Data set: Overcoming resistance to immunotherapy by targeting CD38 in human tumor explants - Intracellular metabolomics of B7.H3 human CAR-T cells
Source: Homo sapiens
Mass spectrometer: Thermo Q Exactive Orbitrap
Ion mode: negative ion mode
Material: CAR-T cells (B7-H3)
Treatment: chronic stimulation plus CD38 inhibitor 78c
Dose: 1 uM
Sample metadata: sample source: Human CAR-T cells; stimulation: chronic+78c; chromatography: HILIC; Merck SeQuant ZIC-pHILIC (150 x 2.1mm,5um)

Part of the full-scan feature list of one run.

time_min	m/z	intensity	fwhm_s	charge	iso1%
7.65	142.014	9.1e5	23	-	-
7.65	406.063	8.3e5	16	1	18
7.65	233.047	6.4e5	12	-	-
7.65	218.035	6.2e5	10	-	-
7.65	170.046	5.7e5	19	-	-
7.65	215.067	5.7e5	23	-	-
7.65	305.032	5.1e5	16	-	-
7.65	291.083	2.2e5	30	-	-
7.65	388.001	2.1e5	17	-	-
7.65	345.083	2.0e5	15	-	-
7.65	283.057	1.8e5	24	-	-
7.65	328.048	1.8e5	12	-	-
7.67	287.058	1.1e6	5	-	-
7.67	232.924	6.3e5	84	-	-
7.67	248.077	3.2e5	101	-	-
7.67	206.030	3.0e5	35	-	-
7.67	302.051	2.8e5	43	-	-
7.67	276.931	2.3e5	104	-	-
7.73	405.079	2.7e5	13	-	-
7.73	278.068	2.1e5	13	-	-
7.75	286.056	4.3e5	19	-	-
7.75	231.062	4.1e5	34	-	-
7.75	322.077	2.3e5	27	-	-
7.77	135.945	2.2e5	55	-	-
7.79	304.048	3.2e5	16	-	-
7.79	313.004	2.5e5	46	-	-
7.79	143.072	2.3e5	37	-	-
7.79	360.971	1.8e5	33	-	-
7.81	233.030	1.3e6	19	1	9
7.81	194.905	4.5e5	52	-	-
7.81	425.057	2.3e5	15	-	-
7.81	414.981	1.8e5	14	-	-
7.83	382.063	1.0e6	22	1	12
7.83	364.052	4.9e5	22	-	-
7.83	229.035	3.9e5	24	-	-
7.83	245.030	3.2e5	102	-	-
7.83	235.045	3.2e5	23	-	-
7.83	336.898	2.8e5	93	1	31
7.83	387.057	2.6e5	30	-	-
7.83	386.073	2.1e5	20	-	-
7.83	222.098	1.9e5	14	-	-
7.85	162.041	5.1e5	29	-	-
7.85	294.009	4.9e5	33	-	-
7.87	234.061	2.7e5	27	-	-
7.87	441.978	1.8e5	21	-	-
7.88	381.079	7.7e5	20	1	14
7.88	293.068	3.1e5	14	-	-
7.88	230.067	2.4e5	59	-	-
7.88	272.883	1.7e5	35	-	-
7.90	96.977	6.3e5	102	-	-
7.90	257.030	4.7e5	21	-	-
7.90	144.030	4.6e5	30	-	-
7.90	330.046	4.5e5	26	-	-
7.90	377.072	3.4e5	22	-	-
7.90	305.000	2.4e5	26	-	-
7.90	213.051	2.0e5	28	-	-
7.92	364.001	8.7e5	22	1	14
7.92	469.100	8.7e5	17	1	18
7.92	154.947	7.2e5	105	-	-
7.92	371.987	4.4e5	33	1	17
7.92	157.014	2.4e5	20	-	-
7.92	468.103	2.3e5	21	-	-
7.92	405.031	2.1e5	12	-	-
7.94	403.060	1.1e6	28	1	15
7.94	317.051	6.9e5	21	1	12
7.94	170.985	2.9e5	8	-	-
7.94	126.998	2.3e5	15	-	-
7.94	171.000	1.9e5	16	-	-
7.94	370.990	1.8e5	23	-	-
7.94	326.982	1.7e5	23	-	-
7.96	616.087	2.2e5	23	-	-
7.96	242.961	2.1e5	106	-	-
7.96	127.000	2.0e5	15	-	-
7.96	80.965	2.0e5	106	-	-
7.98	191.039	8.7e5	34	-	-
7.98	131.018	4.3e5	33	-	-
7.98	200.104	3.0e5	26	-	-
7.98	378.085	2.6e5	13	1	30
7.98	87.020	1.9e5	13	-	-
7.98	323.078	1.8e5	10	-	-
8.00	293.051	8.0e5	30	-	-
8.00	363.020	6.3e5	17	1	15
8.00	283.029	5.0e5	14	-	-
8.00	218.030	4.8e5	48	-	-
8.00	370.099	3.0e5	12	-	-
8.00	183.077	3.0e5	23	-	-
8.02	151.996	9.1e5	36	-	-
8.02	361.006	6.0e5	14	1	19
8.02	379.069	3.3e5	19	-	-
8.02	487.002	2.5e5	27	-	-
8.04	331.047	7.0e5	34	1	14
8.04	319.067	2.8e5	21	-	-
8.04	127.007	2.6e5	16	-	-
8.04	127.008	2.6e5	17	-	-
8.04	367.105	2.0e5	10	-	-
8.04	191.989	1.9e5	36	-	-
8.04	285.025	1.7e5	29	-	-
8.06	153.067	1.3e6	12	1	9
8.06	170.986	2.4e5	15	-	-
8.06	171.041	1.7e5	14	-	-
8.08	123.056	9.0e5	13	1	8
8.08	389.073	2.6e5	29	-	-
8.08	375.056	1.9e5	27	-	-
8.10	255.062	9.3e5	12	1	12
8.10	121.040	2.5e5	16	-	-
8.10	523.131	1.6e5	10	-	-
8.12	409.025	5.5e5	30	-	-
8.12	127.999	3.4e5	50	-	-
8.12	164.056	3.2e5	35	-	-
8.12	408.029	1.8e5	30	-	-
8.14	336.074	1.0e6	10	1	13
8.14	350.078	6.8e5	9	-	-
8.16	335.077	2.6e5	10	-	-
8.16	441.964	1.9e5	15	-	-
8.18	380.064	4.9e5	14	-	-
8.18	458.041	3.0e5	10	-	-
8.18	407.083	1.7e5	13	-	-
8.19	343.979	6.1e5	14	-	-
8.19	313.020	5.5e5	26	-	-
8.19	361.057	5.2e5	13	-	-
8.19	376.050	5.1e5	14	-	-
8.21	95.980	9.1e5	116	-	-
8.21	440.963	7.7e5	16	-	-
8.21	91.022	4.9e5	111	-	-
8.21	320.062	4.3e5	22	1	17
8.21	477.069	2.8e5	19	-	-
8.23	381.048	7.5e5	16	-	-
8.23	422.953	4.8e5	13	1	23
8.23	351.037	4.4e5	19	-	-
8.23	173.082	3.1e5	12	-	-
8.23	414.967	2.1e5	19	-	-
8.23	243.062	1.9e5	28	-	-
8.25	290.088	3.6e5	14	-	-
8.25	164.038	3.4e5	10	-	-
8.25	518.940	3.3e5	13	-	-
8.25	336.990	3.0e5	17	-	-
8.25	439.967	2.3e5	15	-	-
8.25	380.051	1.7e5	14	-	-
8.27	355.051	9.5e5	19	-	-
8.27	170.052	6.0e5	8	-	-
8.27	361.990	5.6e5	16	-	-
8.27	344.030	4.1e5	14	-	-
8.27	359.023	3.2e5	14	-	-
8.29	431.030	2.3e5	15	-	-
8.33	373.069	9.2e5	8	1	17
8.33	353.089	8.7e5	9	1	16
8.33	365.084	8.3e5	9	-	-
8.33	294.083	7.9e5	12	-	-
8.33	270.945	4.8e5	8	-	-
8.33	372.073	2.8e5	7	-	-
8.33	78.919	2.7e5	12	-	-
8.35	272.943	5.5e5	7	-	-
8.35	80.917	3.7e5	10	-	-
8.35	333.027	3.0e5	17	-	-
8.35	346.030	2.3e5	10	-	-
8.35	321.027	2.1e5	12	-	-
8.35	413.019	1.7e5	15	-	-
8.37	181.071	1.3e6	12	-	-
8.37	134.865	9.0e5	14	-	-
8.37	208.934	3.8e5	8	-	-
8.37	185.056	3.7e5	10	-	-
8.37	335.063	3.6e5	14	-	-
8.37	346.991	3.5e5	6	-	-
8.37	345.074	3.1e5	6	-	-
8.37	170.833	2.3e5	5	-	-
8.37	167.021	2.2e5	7	-	-
8.37	210.931	1.9e5	8	-	-
8.37	157.062	1.9e5	7	-	-
8.37	330.918	1.8e5	7	-	-
8.39	128.983	6.5e5	22	-	-
8.39	178.815	2.7e5	10	-	-
8.39	355.105	1.9e5	6	-	-
8.41	136.863	5.0e5	9	-	-
8.41	222.999	4.4e5	13	-	-
8.43	199.805	1.4e6	9	-	-
8.43	212.056	1.2e6	13	-	-
8.43	96.977	6.5e5	13	-	-
8.43	201.802	4.2e5	7	-	-
8.43	135.894	2.0e5	6	-	-
8.45	351.054	1.0e6	9	-	-
8.45	162.839	1.0e6	14	-	-
8.45	334.991	5.2e5	14	-	-
8.45	217.048	4.4e5	5	-	-
8.45	157.011	4.3e5	7	-	-
8.45	194.985	3.2e5	12	-	-
8.45	74.962	3.2e5	8	-	-
8.45	175.013	2.8e5	12	-	-
8.45	101.004	2.1e5	6	-	-
8.46	343.034	4.2e5	7	-	-
8.46	163.080	4.0e5	13	-	-
8.46	325.094	3.7e5	14	-	-
8.46	263.064	3.3e5	13	-	-
8.46	304.048	2.7e5	6	-	-
8.48	313.023	1.4e6	8	-	-
8.48	192.988	1.2e6	9	-	-
8.48	160.842	9.6e5	16	-	-
8.48	325.058	4.3e5	12	-	-
8.48	222.980	3.9e5	15	-	-
8.48	451.070	2.9e5	8	-	-
8.50	161.026	9.8e5	13	-	-
